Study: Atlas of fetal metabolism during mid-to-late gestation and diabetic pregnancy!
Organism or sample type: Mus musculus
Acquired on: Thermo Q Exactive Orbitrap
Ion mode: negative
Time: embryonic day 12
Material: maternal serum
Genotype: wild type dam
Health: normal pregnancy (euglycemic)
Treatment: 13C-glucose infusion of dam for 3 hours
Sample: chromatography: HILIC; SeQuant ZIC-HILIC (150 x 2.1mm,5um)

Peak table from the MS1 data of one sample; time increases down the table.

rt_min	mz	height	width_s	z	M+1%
1.82	437.265	3.7e5	19	-	-
1.82	357.169	2.8e5	14	-	-
1.82	295.081	2.1e5	22	-	-
1.82	324.217	2.1e5	20	-	-
1.82	358.185	2.0e5	20	-	-
1.82	240.159	1.9e5	17	-	-
1.82	299.185	1.7e5	22	-	-
1.82	229.143	1.7e5	20	-	-
1.86	159.137	3.9e5	14	-	-
1.86	242.175	3.8e5	17	-	-
1.86	309.205	3.8e5	17	-	-
1.86	554.307	3.6e5	19	-	-
1.86	435.249	2.8e5	8	-	-
1.86	151.038	2.7e5	25	-	-
1.86	540.328	2.1e5	11	-	-
1.86	213.112	2.0e5	17	-	-
1.91	156.026	5.9e5	11	-	-
1.91	280.196	5.2e5	17	-	-
1.91	187.005	3.5e5	14	-	-
1.91	537.328	2.1e5	14	-	-
1.91	243.122	2.0e5	17	-	-
1.91	139.075	1.6e5	14	-	-
1.96	213.159	4.5e5	8	-	-
1.96	145.122	4.5e5	8	-	-
1.96	173.117	3.9e5	14	-	-
1.96	169.085	3.8e5	20	-	-
1.96	445.112	2.9e5	14	-	-
1.96	249.148	2.7e5	36	-	-
1.96	293.175	2.4e5	11	-	-
1.96	201.112	2.1e5	19	-	-
1.96	241.107	2.1e5	22	-	-
2.00	309.169	5.8e5	8	-	-
2.00	226.144	5.7e5	14	-	-
2.00	365.231	5.7e5	8	-	-
2.00	378.240	5.7e5	8	-	-
2.00	145.085	5.6e5	8	-	-
2.00	113.059	5.4e5	25	-	-
2.00	185.080	5.3e5	11	-	-
2.00	267.123	5.2e5	11	-	-
2.00	313.118	4.4e5	22	-	-
2.00	347.221	4.3e5	11	-	-
2.00	377.195	4.2e5	11	-	-
2.00	267.159	4.2e5	14	-	-
2.00	423.273	4.1e5	17	-	-
2.00	187.096	4.1e5	14	-	-
2.00	255.159	3.5e5	22	-	-
2.00	211.096	2.7e5	17	-	-
2.00	213.075	2.2e5	11	-	-
2.00	227.091	2.1e5	11	-	-
2.00	154.086	2.0e5	17	-	-
2.00	216.123	2.0e5	14	-	-
2.00	321.205	1.9e5	11	-	-
2.00	285.133	1.9e5	19	-	-
2.00	281.101	1.7e5	14	-	-
2.00	127.038	1.6e5	28	-	-
2.00	182.897	1.4e5	29	-	-
2.05	239.996	2.9e5	20	-	-
2.05	295.117	2.0e5	14	-	-
2.05	182.935	1.3e5	62	-	-
2.10	93.033	1.9e5	17	-	-
2.10	157.049	8.0e4	79	-	-
2.14	171.010	3.0e5	20	-	-
2.14	137.023	1.9e5	20	-	-
2.14	135.060	1.3e5	23	-	-
2.14	135.085	1.2e5	12	-	-
2.14	183.028	1.2e5	23	-	-
2.14	97.028	7.5e4	14	-	-
2.19	190.053	5.9e5	48	-	-
2.19	165.054	2.3e5	36	-	-
2.19	249.087	2.2e5	45	-	-
2.19	103.075	2.1e5	27	-	-
2.19	214.987	1.2e5	15	-	-
2.19	193.016	1.2e5	21	-	-
2.19	161.117	9.0e4	27	-	-
2.24	91.020	6.0e5	27	-	-
2.24	280.207	2.0e5	21	-	-
2.24	206.021	1.5e5	18	-	-
2.24	242.006	8.6e4	21	-	-
2.24	417.117	5.6e4	55	-	-
2.29	665.298	3.5e5	24	1	35
2.29	243.022	2.1e5	21	-	-
2.29	171.112	8.9e4	30	-	-
2.29	255.184	5.5e4	27	-	-
2.34	173.985	7.7e4	18	-	-
2.34	200.037	7.6e4	39	-	-
2.34	170.081	4.6e4	37	-	-
2.39	245.092	1.9e5	46	-	-
2.39	206.138	1.4e5	39	-	-
2.39	192.989	8.6e4	27	-	-
2.39	247.027	7.3e4	18	-	-
2.39	217.070	4.5e4	58	-	-
2.44	127.050	8.0e4	30	-	-
2.44	139.005	5.1e4	43	-	-
2.44	175.096	3.5e4	49	-	-
2.44	185.044	3.1e4	71	-	-
2.49	99.043	4.8e5	43	1	7
2.49	182.954	9.7e4	36	-	-
2.49	227.164	7.1e4	33	-	-
2.49	135.028	4.8e4	27	-	-
2.49	279.056	4.8e4	21	-	-
2.49	89.059	4.6e4	25	-	-
2.49	161.080	4.1e4	52	-	-
2.54	133.085	5.6e5	27	1	7
2.54	727.370	1.8e5	25	1	40
2.54	146.026	1.1e5	43	-	-
2.54	280.143	9.6e4	25	-	-
2.54	182.971	9.5e4	89	-	-
2.54	182.899	6.8e4	34	-	-
2.54	280.293	6.2e4	24	-	-
2.54	280.326	6.0e4	21	-	-
2.54	569.262	5.4e4	27	-	-
2.54	887.552	4.0e4	18	-	-
2.54	418.120	3.7e4	40	-	-
2.60	241.082	3.9e5	34	1	12
2.60	121.039	2.6e5	28	-	-
2.60	99.007	1.3e5	43	-	-
2.60	304.077	1.1e5	31	-	-
2.60	98.954	1.1e5	15	-	-
2.60	217.016	6.7e4	28	-	-
2.60	174.021	5.6e4	43	-	-
2.60	173.044	4.7e4	109	-	-
2.60	182.945	3.1e4	21	-	-
2.60	215.055	2.8e4	18	-	-
2.64	277.059	1.4e5	27	-	-
2.64	144.065	1.1e5	49	-	-
2.64	263.058	9.0e4	46	-	-
2.64	131.033	8.3e4	52	-	-
2.64	242.012	5.4e4	21	-	-
2.64	116.927	4.9e4	144	-	-
2.64	229.118	4.1e4	46	-	-
2.64	105.054	3.5e4	249	-	-
2.64	166.021	3.5e4	74	-	-
2.64	182.979	3.4e4	24	-	-
2.64	411.187	3.2e4	21	-	-
2.69	242.982	2.6e5	37	-	-
2.69	176.037	1.7e5	40	-	-
2.69	235.117	6.1e4	40	-	-
2.69	186.075	5.4e4	52	-	-
2.69	165.021	4.7e4	31	-	-
2.69	167.046	4.2e4	46	-	-
2.69	233.102	4.0e4	31	-	-
2.69	219.086	3.5e4	75	-	-
2.69	227.127	2.9e4	62	-	-
2.75	151.050	4.0e5	25	1	8
2.75	361.044	1.9e5	55	-	-
2.75	194.011	5.6e4	28	-	-
2.75	237.090	5.2e4	238	-	-
2.75	125.023	3.6e4	46	-	-
2.75	191.091	3.1e4	68	-	-
2.79	211.036	9.5e4	46	-	-
2.79	142.049	9.1e4	65	-	-
2.79	144.011	5.6e4	43	-	-
2.79	231.076	3.7e4	40	-	-
2.79	165.031	3.3e4	49	-	-
2.79	419.124	2.6e4	31	-	-
2.85	191.081	1.2e5	40	-	-
2.85	138.054	8.1e4	43	-	-
2.85	100.021	4.9e4	40	-	-
2.85	124.990	3.8e4	16	-	-
2.85	199.017	2.2e4	16	-	-
2.85	114.018	2.2e4	16	-	-
2.85	272.017	2.0e4	12	-	-
2.90	188.001	1.8e5	19	-	-
2.90	113.034	1.7e5	31	-	-
2.90	188.091	1.1e5	101	-	-
2.90	182.954	9.0e4	46	-	-
2.90	151.005	6.6e4	46	-	-
2.90	186.054	5.9e4	40	-	-
2.90	184.966	5.9e4	49	-	-
2.90	137.034	5.7e4	43	-	-
2.90	177.021	5.0e4	31	-	-
2.90	204.980	4.6e4	28	-	-
2.90	87.052	2.9e4	25	-	-
2.90	284.088	2.5e4	28	-	-
2.90	269.078	2.4e4	66	-	-
2.90	224.031	2.3e4	13	-	-
2.95	199.060	2.6e5	18	-	-
2.95	155.070	2.3e5	18	-	-
2.95	166.050	7.0e4	89	-	-
2.95	459.092	4.1e4	24	-	-
2.95	169.016	3.2e4	31	-	-
2.95	152.045	2.8e4	34	-	-
2.95	83.049	2.2e4	22	-	-
2.95	126.054	1.9e4	22	-	-
3.00	119.070	2.5e5	28	-	-
3.00	154.062	1.1e5	18	-	-
3.00	180.032	5.8e4	43	-	-
3.06	713.354	1.4e5	21	1	66
3.06	153.030	7.1e4	43	-	-
3.06	255.087	3.8e4	37	-	-
3.06	249.048	3.5e4	24	-	-
3.06	659.245	3.1e4	31	-	-
3.06	397.171	3.0e4	24	-	-
3.06	395.387	2.1e4	12	-	-
3.06	872.590	1.7e4	24	-	-
3.10	227.066	2.6e5	28	1	19
3.10	112.022	2.0e5	37	-	-
3.10	133.990	1.5e5	31	-	-
3.10	113.025	7.3e4	31	-	-
3.10	114.067	3.8e4	55	-	-
3.10	172.060	3.3e4	66	-	-
3.10	304.235	3.1e4	25	-	-
3.10	305.247	2.7e4	15	-	-
3.10	114.028	2.6e4	24	-	-
3.10	206.081	2.1e4	18	-	-
3.15	445.076	1.5e5	31	1	32
3.15	151.015	1.0e5	43	-	-
3.15	197.962	4.5e4	24	-	-
3.15	203.001	3.1e4	18	-	-
3.15	265.040	2.9e4	21	-	-
3.15	255.245	2.2e4	12	-	-
3.15	215.055	2.1e4	60	-	-
3.15	821.566	2.1e4	18	-	-
3.20	227.996	1.2e5	28	-	-
3.20	280.316	1.1e5	28	-	-
3.20	199.995	5.7e4	34	-	-
3.20	255.278	5.2e4	15	-	-
3.20	432.139	4.5e4	24	-	-
3.20	227.189	4.2e4	15	-	-
3.20	415.152	4.0e4	37	-	-
3.20	227.212	4.0e4	15	-	-
3.20	103.050	3.8e4	21	-	-
3.20	227.109	3.8e4	15	-	-
3.20	233.011	3.3e4	37	-	-
3.20	450.151	2.9e4	18	-	-
3.20	138.986	2.6e4	88	-	-
3.20	197.153	2.4e4	15	-	-
3.20	227.191	2.2e4	15	-	-
3.20	145.013	2.2e4	28	-	-
3.20	266.040	2.1e4	15	-	-
3.20	233.102	2.1e4	48	-	-
3.20	238.984	1.9e4	34	-	-
3.20	252.086	1.8e4	31	-	-
3.25	261.043	5.6e5	40	1	11
3.25	226.047	7.2e4	31	-	-
3.25	290.062	6.2e4	31	-	-
3.25	280.384	6.0e4	31	-	-
3.25	136.990	4.9e4	28	-	-
3.25	704.390	4.6e4	34	-	-
3.25	162.021	3.4e4	50	-	-
3.25	392.964	3.2e4	53	-	-
3.25	309.111	2.4e4	50	-	-
3.25	480.307	2.4e4	18	-	-
3.25	208.933	2.3e4	19	-	-
3.25	158.059	2.3e4	37	-	-
3.25	299.089	2.1e4	40	-	-
3.25	325.256	1.8e4	15	-	-
3.25	183.101	1.8e4	53	-	-
3.31	222.076	1.8e5	47	1	15
3.31	259.013	1.1e5	50	-	-
3.31	215.102	8.2e4	50	-	-
3.31	280.310	4.4e4	18	-	-
3.31	182.044	3.6e4	41	-	-
3.31	322.075	3.0e4	45	-	-
3.31	182.948	3.0e4	46	-	-
3.31	378.030	3.0e4	28	-	-
3.31	446.176	2.9e4	22	-	-
3.31	204.034	2.6e4	22	-	-
3.36	215.066	4.1e4	85	-	-
3.36	182.944	4.0e4	32	-	-
3.36	134.046	3.4e4	58	-	-
3.36	184.951	3.3e4	80	-	-
3.36	513.269	3.1e4	19	-	-
3.36	280.392	2.8e4	18	-	-
3.36	499.290	2.6e4	13	-	-
3.36	438.109	2.3e4	19	-	-
3.36	279.994	2.3e4	13	-	-
3.36	149.023	2.1e4	12	-	-
3.41	179.033	4.1e5	31	1	10
3.41	390.967	8.7e4	47	-	-
3.41	233.075	7.9e4	19	-	-
3.41	436.112	7.5e4	31	-	-
3.41	252.073	5.4e4	34	-	-
3.41	107.049	4.3e4	45	-	-
3.41	281.097	4.1e4	57	-	-
3.41	467.158	3.6e4	13	-	-
3.41	322.046	2.4e4	13	-	-
3.41	111.007	1.7e4	32	-	-
3.46	132.011	1.3e5	35	-	-
3.46	207.086	5.7e4	38	-	-
3.46	240.084	4.6e4	54	-	-
3.46	215.019	2.8e4	28	-	-
3.46	243.134	2.6e4	79	-	-
3.46	285.206	1.9e4	13	-	-
3.46	195.032	1.6e4	19	-	-
3.52	233.983	1.0e5	22	-	-
3.52	440.075	9.9e4	19	1	34
3.52	115.002	7.8e4	42	-	-
3.52	79.955	6.3e4	67	-	-
3.52	431.111	5.6e4	16	-	-
3.52	135.943	3.1e4	217	-	-
3.52	446.992	3.0e4	12	-	-
3.52	273.976	2.8e4	19	-	-
3.52	213.000	2.7e4	16	-	-
3.52	86.998	2.5e4	26	-	-
3.52	437.212	1.9e4	25	-	-
3.52	243.159	1.7e4	19	-	-
3.52	256.093	1.6e4	19	-	-
3.57	423.088	1.0e5	22	-	-
3.57	171.076	7.8e4	57	-	-
3.57	385.966	6.2e4	19	-	-
3.57	392.067	4.4e4	57	-	-
3.57	177.039	4.0e4	111	-	-
3.57	211.918	3.8e4	22	-	-
3.57	212.082	3.5e4	13	-	-
3.57	265.057	3.1e4	32	-	-
3.57	439.039	2.2e4	16	-	-
3.57	338.087	1.5e4	29	-	-
3.62	165.054	1.1e5	38	1	14
3.62	183.030	8.6e4	38	-	-
3.62	440.139	2.4e4	19	-	-
3.62	400.052	2.3e4	45	-	-
3.62	248.113	2.2e4	29	-	-
3.62	254.133	1.6e4	19	-	-
3.67	221.029	1.8e5	35	1	12
3.67	182.990	1.3e5	38	-	-
3.67	394.994	3.1e4	35	-	-
3.67	273.127	3.1e4	22	-	-
3.67	407.013	3.0e4	16	-	-
3.67	402.011	2.8e4	16	-	-
3.67	119.049	2.6e4	39	-	-
3.67	283.067	2.6e4	29	-	-
3.67	87.016	2.4e4	26	-	-
3.67	140.976	2.4e4	69	-	-
3.67	153.018	2.0e4	26	-	-
3.67	194.938	1.9e4	51	-	-
3.67	244.118	1.4e4	32	-	-
3.73	117.018	2.9e5	42	1	7
3.73	129.018	1.0e5	58	1	17
3.73	182.956	9.2e4	48	-	-
3.73	184.951	3.2e4	99	-	-
3.73	257.923	3.2e4	85	-	-
3.73	181.133	2.8e4	16	-	-
3.73	432.115	2.6e4	35	-	-
3.73	122.023	2.5e4	48	-	-
3.73	410.040	2.3e4	48	-	-
3.73	297.916	2.0e4	35	-	-
3.73	120.995	1.7e4	26	-	-
3.73	166.047	1.7e4	22	-	-
3.73	137.985	1.4e4	26	-	-
3.78	185.012	2.6e5	48	2	17
3.78	189.002	1.8e5	32	-	-
3.78	174.054	1.7e5	29	-	-
3.78	164.001	1.3e5	32	-	-
3.78	198.953	1.0e5	157	-	-
3.78	182.933	9.6e4	16	-	-
3.78	110.974	8.7e4	23	-	-
3.78	161.007	5.3e4	32	-	-
3.78	133.051	3.3e4	29	-	-
3.78	202.071	3.3e4	48	-	-
3.78	256.154	2.7e4	13	-	-
3.78	327.126	2.3e4	32	-	-
3.78	130.064	2.2e4	23	-	-
3.78	214.987	2.2e4	20	-	-
3.78	210.985	2.0e4	20	-	-
3.78	257.175	1.6e4	13	-	-
3.78	380.904	1.6e4	26	-	-
3.84	181.026	2.3e5	61	1	6
3.84	371.032	2.2e5	51	1	18
3.84	276.930	8.5e4	76	-	-
3.84	147.065	7.6e4	55	-	-
3.84	320.894	2.6e4	38	-	-
3.84	197.956	2.6e4	91	-	-
3.84	148.006	2.2e4	20	-	-
3.84	271.057	2.1e4	45	-	-
3.84	392.030	1.8e4	20	-	-
3.84	94.982	1.4e4	23	-	-
3.84	197.057	1.4e4	20	-	-
3.89	112.050	5.1e5	32	-	-
3.89	103.050	2.1e5	35	-	-
3.89	103.010	1.3e5	20	-	-
3.89	103.035	1.0e5	20	-	-
3.89	258.920	1.0e5	145	-	-
3.89	190.016	7.4e4	36	-	-
3.89	175.060	6.6e4	71	-	-
3.89	298.912	6.2e4	91	-	-
3.89	326.123	5.5e4	51	-	-
3.89	339.981	4.5e4	36	-	-
3.89	220.935	4.3e4	97	-	-
3.89	103.033	4.2e4	20	-	-
3.89	354.991	3.5e4	39	-	-
3.89	259.919	2.0e4	32	-	-
3.89	312.010	1.9e4	35	-	-
3.89	277.930	1.8e4	13	-	-
3.89	280.902	1.8e4	35	-	-
3.95	130.049	3.9e5	45	1	7
3.95	100.002	1.4e5	29	-	-
3.95	72.992	1.0e5	32	-	-
3.95	184.966	6.4e4	35	-	-
3.95	179.010	5.9e4	29	-	-
3.95	120.011	5.0e4	29	-	-
3.95	182.974	3.2e4	48	-	-
3.95	353.032	3.1e4	29	-	-
3.95	163.038	2.7e4	35	-	-
3.95	544.997	1.9e4	26	-	-
4.00	183.041	3.2e5	45	-	-
4.00	196.027	2.4e5	38	-	-
4.00	103.027	2.3e5	16	-	-
4.00	103.052	8.1e4	16	-	-
4.00	103.024	6.4e4	16	-	-
